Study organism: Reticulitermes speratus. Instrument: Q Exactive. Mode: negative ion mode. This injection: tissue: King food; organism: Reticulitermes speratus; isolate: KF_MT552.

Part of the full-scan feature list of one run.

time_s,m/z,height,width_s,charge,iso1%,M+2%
1070,317.161,1.3e4,28,-,-,-
1070,241.108,1.1e4,58,-,-,-
1070,336.859,1.0e4,23,-,-,-
1070,242.976,9.7e3,26,-,-,-
1070,237.888,9.1e3,40,-,-,-
1074,359.974,1.8e4,27,-,-,-
1074,305.861,1.5e4,27,-,-,-
1074,315.109,1.3e4,21,-,-,-
1074,283.929,1.3e4,40,-,-,-
1074,377.938,1.1e4,14,-,-,-
1076,313.055,2.5e4,30,-,-,-
1076,382.341,1.4e4,58,-,-,-
1076,259.022,1.2e4,23,-,-,-
1076,333.119,1.0e4,18,-,-,-
1076,231.871,9.7e3,19,-,-,-
1076,313.969,8.9e3,8,-,-,-
1078,363.892,1.6e4,17,-,-,-
1078,317.917,1.5e4,30,-,-,-
1078,314.851,1.2e4,17,-,-,-
1078,431.193,1.2e4,37,-,-,-
1078,292.897,1.0e4,19,-,-,-
1080,294.947,2.3e4,23,-,-,-
1080,433.872,2.0e4,23,-,-,-
1080,249.971,1.2e4,46,-,-,-
1080,449.847,1.2e4,12,-,-,-
1080,312.913,1.1e4,23,-,-,-
1080,343.894,1.1e4,54,-,-,-
1080,242.887,1.0e4,19,-,-,-
1080,359.172,1.0e4,28,-,-,-
1081,266.952,2.0e4,27,-,-,-
1081,349.906,1.5e4,23,-,-,-
1081,346.056,1.1e4,24,-,-,-
1081,382.875,1.1e4,15,-,-,-
1081,298.157,1.1e4,21,-,-,-
1081,324.846,8.9e3,17,-,-,-
1083,356.831,5.2e4,36,-,-,-
1083,539.789,4.1e4,8,-,-,-
1083,568.363,2.6e4,9,-,-,-
1083,439.815,1.6e4,19,-,-,-
1083,308.906,1.6e4,58,-,-,-
1083,471.833,1.4e4,11,-,-,-
1083,361.151,1.3e4,46,-,-,-
1083,431.230,1.2e4,26,-,-,-
1083,351.905,1.2e4,19,-,-,-
1083,439.380,1.1e4,9,-,-,-
1083,327.181,1.1e4,69,-,-,-
1083,357.156,1.0e4,12,-,-,-
1083,290.934,1.0e4,26,-,-,-
1083,277.877,9.5e3,23,-,-,-
1083,372.902,9.3e3,34,-,-,-
1083,303.989,9.3e3,17,-,-,-
1085,262.912,1.8e4,36,-,-,-
1085,434.860,1.4e4,27,-,-,-
1085,309.921,1.3e4,19,-,-,-
1085,288.928,1.3e4,101,-,-,-
1085,305.918,1.2e4,13,-,-,-
1085,373.151,1.2e4,49,-,-,-
1085,309.870,1.1e4,13,-,-,-
1085,437.815,1.0e4,17,-,-,-
1085,279.857,9.2e3,21,-,-,-
1085,359.871,9.0e3,15,-,-,-
1087,521.215,1.6e4,28,-,-,-
1087,436.816,1.5e4,19,-,-,-
1087,424.819,1.5e4,23,-,-,-
1087,349.868,1.0e4,23,-,-,-
1087,326.847,1.0e4,19,-,-,-
1087,453.858,9.9e3,16,-,-,-
1089,226.918,9.7e3,32,-,-,-
1089,287.150,9.6e3,22,-,-,-
1089,245.947,9.2e3,13,-,-,-
1091,277.904,1.4e4,23,-,-,-
1091,333.156,1.1e4,20,-,-,-
1091,374.990,1.1e4,14,-,-,-
1091,325.862,9.1e3,23,-,-,-
1091,257.176,8.9e3,16,-,-,-
1093,440.152,3.8e4,10,-,-,-
1093,401.148,3.2e4,12,-,-,-
1093,403.144,1.3e4,10,-,-,-
1093,403.161,9.5e3,12,-,-,-
1094,444.146,5.3e4,8,-,-,-
1094,264.030,5.1e4,10,-,-,-
1094,416.847,5.0e4,8,-,-,-
1094,361.890,4.7e4,14,-,-,-
1094,229.937,4.7e4,14,-,-,-
1094,253.217,4.6e4,12,-,-,-
1094,246.864,4.5e4,14,-,-,-
1094,342.855,4.2e4,13,-,-,-
1094,262.858,4.0e4,13,-,-,-
1094,388.876,3.4e4,14,-,-,-
1094,344.865,3.3e4,8,-,-,-
1094,273.098,3.2e4,27,-,-,-
1094,287.114,2.6e4,43,-,-,-
1094,272.959,2.6e4,18,-,-,-
1097,381.248,3.8e4,13,-,-,-
1097,632.395,3.4e4,49,-,-,-
1097,259.119,1.3e4,16,-,-,-
1097,391.162,1.3e4,28,-,-,-
1097,389.182,1.1e4,112,-,-,-
1099,373.188,1.0e4,21,-,-,-
1101,231.087,2.0e4,29,-,-,-
1101,419.193,1.7e4,81,-,-,-
1101,343.140,1.2e4,50,-,-,-
1101,285.098,1.1e4,44,-,-,-
1101,289.130,1.1e4,30,-,-,-
1103,245.103,2.1e4,37,-,-,-
1103,373.151,1.3e4,44,-,-,-
1103,255.124,1.1e4,23,-,-,-
1103,243.160,8.9e3,27,-,-,-
1105,619.127,5.3e4,10,-,-,-
1105,429.195,4.9e4,13,-,-,-
1105,666.538,3.3e4,15,-,-,-
1105,455.375,2.1e4,36,-,-,-
1105,621.128,2.1e4,19,-,-,-
1105,313.165,1.7e4,110,-,-,-
1105,468.204,1.5e4,8,-,-,-
1105,417.213,1.5e4,133,-,-,-
1105,329.125,1.1e4,25,-,-,-
1105,260.997,1.1e4,27,-,-,-
1105,241.108,1.0e4,18,-,-,-
1108,244.985,2.7e4,15,-,-,-
1108,412.193,2.6e4,12,-,-,-
1108,439.380,2.1e4,14,-,-,-
1108,480.991,2.1e4,37,-,-,-
1108,344.979,2.1e4,51,-,-,-
1108,605.155,2.1e4,19,-,-,-
1108,329.161,1.6e4,130,-,-,-
1108,447.224,1.6e4,25,-,-,-
1108,283.119,1.5e4,17,-,-,-
1108,303.145,1.4e4,29,-,-,-
1108,257.139,1.3e4,38,-,-,-
1108,357.156,1.3e4,27,-,-,-
1108,283.192,1.3e4,49,-,-,-
1108,251.148,1.3e4,46,-,-,-
1108,333.120,1.1e4,61,-,-,-
1108,299.260,1.1e4,36,-,-,-
1108,347.135,1.0e4,37,-,-,-
1108,225.007,9.8e3,23,-,-,-
1110,381.338,3.8e4,95,-,-,-
1110,538.186,3.0e4,17,-,-,-
1110,273.135,1.8e4,35,-,-,-
1110,378.982,1.6e4,32,-,-,-
1110,255.087,1.5e4,43,-,-,-
1110,647.149,1.3e4,14,-,-,-
1110,239.129,1.1e4,133,-,-,-
1110,231.006,1.1e4,33,-,-,-
1112,411.349,2.1e4,29,-,-,-
1112,315.145,1.6e4,35,-,-,-
1112,303.109,1.3e4,46,-,-,-
1112,505.267,1.2e4,17,-,-,-
1112,315.135,1.0e4,21,-,-,-
1112,229.071,9.8e3,78,-,-,-
1112,361.011,9.8e3,31,-,-,-
1114,620.124,5.6e4,23,-,-,-
1114,495.222,5.5e4,13,-,-,-
1114,260.916,2.5e4,43,-,-,-
1114,375.167,1.6e4,310,-,-,-
1114,331.140,1.5e4,44,-,-,-
1114,313.130,1.5e4,37,-,-,-
1114,387.203,1.3e4,53,-,-,-
1114,401.182,1.3e4,23,-,-,-
1114,493.230,1.2e4,14,-,-,-
1114,387.167,1.1e4,18,-,-,-
1114,315.109,1.0e4,20,-,-,-
1114,223.028,9.6e3,14,-,-,-
1114,229.108,9.1e3,44,-,-,-
1116,588.173,4.5e4,23,1,49,-
1116,558.154,3.1e4,23,-,-,-
1116,325.239,2.5e4,18,-,-,-
1116,464.164,1.9e4,8,-,-,-
1116,340.860,1.4e4,29,3,66,-
1116,259.082,1.4e4,29,-,-,-
1116,299.187,1.0e4,16,-,-,-
1118,255.233,2.8e4,49,-,-,-
1118,349.868,1.4e4,18,-,-,-
1118,480.171,1.3e4,16,-,-,-
1120,230.956,1.1e4,25,-,-,-
1122,356.831,5.0e4,79,-,-,-
1122,420.842,4.9e4,79,1,20,-
1122,539.789,4.8e4,12,-,-,-
1122,482.812,3.9e4,32,-,-,-
1122,509.798,3.9e4,14,-,-,-
1122,338.875,2.2e4,16,-,-,-
1122,290.854,1.9e4,14,-,-,-
1122,478.818,1.8e4,12,-,-,-
1122,274.859,1.8e4,36,-,-,-
1122,246.864,1.4e4,18,-,-,-
1122,337.917,1.3e4,14,-,-,-
1122,262.859,1.0e4,16,-,-,-
1122,302.899,9.6e3,30,-,-,-
1124,311.852,3.1e4,71,-,-,-
1124,381.248,3.1e4,18,-,-,-
1124,369.861,2.1e4,171,-,-,-
1124,389.182,1.6e4,59,-,-,-
1124,360.882,1.5e4,22,-,-,-
1124,333.156,1.3e4,29,-,-,-
1124,344.866,1.2e4,23,-,-,-
1124,259.119,1.1e4,35,-,-,-
1124,249.971,1.1e4,18,-,-,-
1124,265.851,9.9e3,21,-,-,-
1124,457.318,9.8e3,12,-,-,-
